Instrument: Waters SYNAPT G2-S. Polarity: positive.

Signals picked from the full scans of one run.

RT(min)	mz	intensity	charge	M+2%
1.00	129.031	1.6e3	-	-
1.02	349.240	2.2e3	-	-
1.02	223.097	2.0e3	-	-
1.03	251.163	2.3e3	-	-
1.03	293.209	1.9e3	-	-
1.05	395.247	3.3e3	-	-
1.05	328.897	2.4e3	-	-
1.05	421.338	2.0e3	-	-
1.07	434.849	2.6e3	-	-
1.07	197.117	1.8e3	-	-
1.09	794.603	2.5e3	-	-
1.09	355.070	2.1e3	-	-
1.09	412.778	2.0e3	-	-
1.09	740.554	2.0e3	-	-
1.09	181.011	1.8e3	-	-
1.10	195.101	2.2e3	-	-
1.10	327.074	1.7e3	-	-
1.14	734.564	1.9e3	-	-
1.14	168.937	1.7e3	-	-
1.14	238.886	1.6e3	-	-
1.16	239.128	2.3e3	-	-
1.16	483.382	2.1e3	-	-
1.16	348.856	2.1e3	-	-
1.17	584.808	2.6e3	-	-
1.17	532.795	2.5e3	-	-
1.17	339.250	1.8e3	-	-
1.19	445.121	2.4e3	-	-
1.19	346.901	2.3e3	-	-
1.19	491.313	2.1e3	-	-
1.19	762.593	1.9e3	-	-
1.19	243.211	1.9e3	-	-
1.19	686.439	1.8e3	-	-
1.19	200.938	1.7e3	-	-
1.21	327.181	1.9e3	-	-
1.21	332.853	1.8e3	-	-
1.21	136.035	1.8e3	-	-
1.22	496.832	2.3e3	-	-
1.22	264.873	1.8e3	-	-
1.24	286.895	3.1e3	-	-
1.24	331.216	2.5e3	-	-
1.24	481.261	2.2e3	-	-
1.24	444.332	2.2e3	-	-
1.24	441.125	1.9e3	-	-
1.24	97.008	1.6e3	-	-
1.26	171.100	1.6e3	-	-
1.29	872.538	2.3e3	-	-
1.29	193.122	2.0e3	-	-
1.29	311.891	1.7e3	-	-
1.29	490.845	1.7e3	-	-
1.31	383.157	2.4e3	-	-
1.31	171.007	2.1e3	-	-
1.31	221.153	2.1e3	-	-
1.31	538.813	2.1e3	-	-
1.31	722.552	2.0e3	-	-
1.31	195.101	1.9e3	-	-
1.31	339.345	1.7e3	-	-
1.31	227.126	1.6e3	-	-
1.34	219.050	1.8e3	-	-
1.34	361.234	1.7e3	-	-
1.36	356.864	2.4e3	-	-
1.36	362.926	1.9e3	-	-
1.36	277.214	1.9e3	-	-
1.38	491.312	2.2e3	-	-
1.38	237.112	1.7e3	-	-
1.40	453.184	2.8e3	-	-
1.40	432.853	2.4e3	-	-
1.40	282.205	1.9e3	-	-
1.40	244.973	1.8e3	-	-
1.40	166.942	1.7e3	-	-
1.40	229.055	1.7e3	-	-
1.40	192.888	1.6e3	-	-
1.41	400.270	2.0e3	-	-
1.41	287.274	1.5e3	-	-
1.45	327.227	3.1e3	-	-
1.45	449.373	2.2e3	-	-
1.45	116.972	2.2e3	-	-
1.45	450.290	1.9e3	-	-
1.45	488.359	1.8e3	-	-
1.45	820.506	1.8e3	-	-
1.45	224.967	1.7e3	-	-
1.45	302.969	1.7e3	-	-
1.45	140.961	1.6e3	-	-
1.47	348.861	2.4e3	-	-
1.47	250.912	2.3e3	-	-
1.47	542.823	2.1e3	-	-
1.47	367.282	2.0e3	-	-
1.47	172.986	1.8e3	-	-
1.47	594.368	1.8e3	-	-
1.47	277.179	1.5e3	-	-
1.48	253.179	1.7e3	-	-
1.48	258.898	1.6e3	-	-
1.50	643.526	1.7e3	-	-
1.52	265.144	1.7e3	-	-
1.53	382.868	2.0e3	-	-
1.53	814.571	1.7e3	-	-
1.53	444.332	1.7e3	-	-
1.55	291.157	1.9e3	-	-
1.55	261.110	1.7e3	-	-
1.55	385.308	1.6e3	-	-
1.55	105.070	1.4e3	-	-
1.57	244.973	1.7e3	-	-
1.57	490.846	1.5e3	-	-
1.60	746.605	1.6e3	-	-
1.62	157.084	2.2e3	-	-
1.62	284.897	1.7e3	-	-
1.62	556.302	1.7e3	-	-
1.64	538.812	2.3e3	-	-
1.64	140.918	1.5e3	-	-
1.65	365.135	2.9e3	-	-
1.65	224.921	2.5e3	-	-
1.65	56.965	1.9e3	-	-
1.65	239.127	1.8e3	-	-
1.67	190.997	1.7e3	-	-
1.69	286.895	3.3e3	-	-
1.69	131.086	1.6e3	-	-
1.71	369.238	2.2e3	-	-
1.71	339.250	1.7e3	-	-
1.72	369.226	2.4e3	-	-
1.72	297.240	1.8e3	-	-
1.72	701.407	1.7e3	-	-
1.72	577.517	1.5e3	-	-
1.76	155.975	1.5e3	-	-
1.78	491.313	1.8e3	-	-
1.78	224.940	1.6e3	-	-
1.78	212.973	1.5e3	-	-
1.79	416.841	2.1e3	-	-
1.79	422.825	2.0e3	-	-
1.79	444.837	1.9e3	-	-
1.81	224.919	3.9e3	-	-
1.81	369.232	2.8e3	-	-
1.81	404.855	1.9e3	-	-
1.81	244.972	1.8e3	-	-
1.84	150.947	1.7e3	-	-
1.88	362.926	2.2e3	-	-
1.88	369.084	1.6e3	-	-
1.93	177.007	1.8e3	-	-
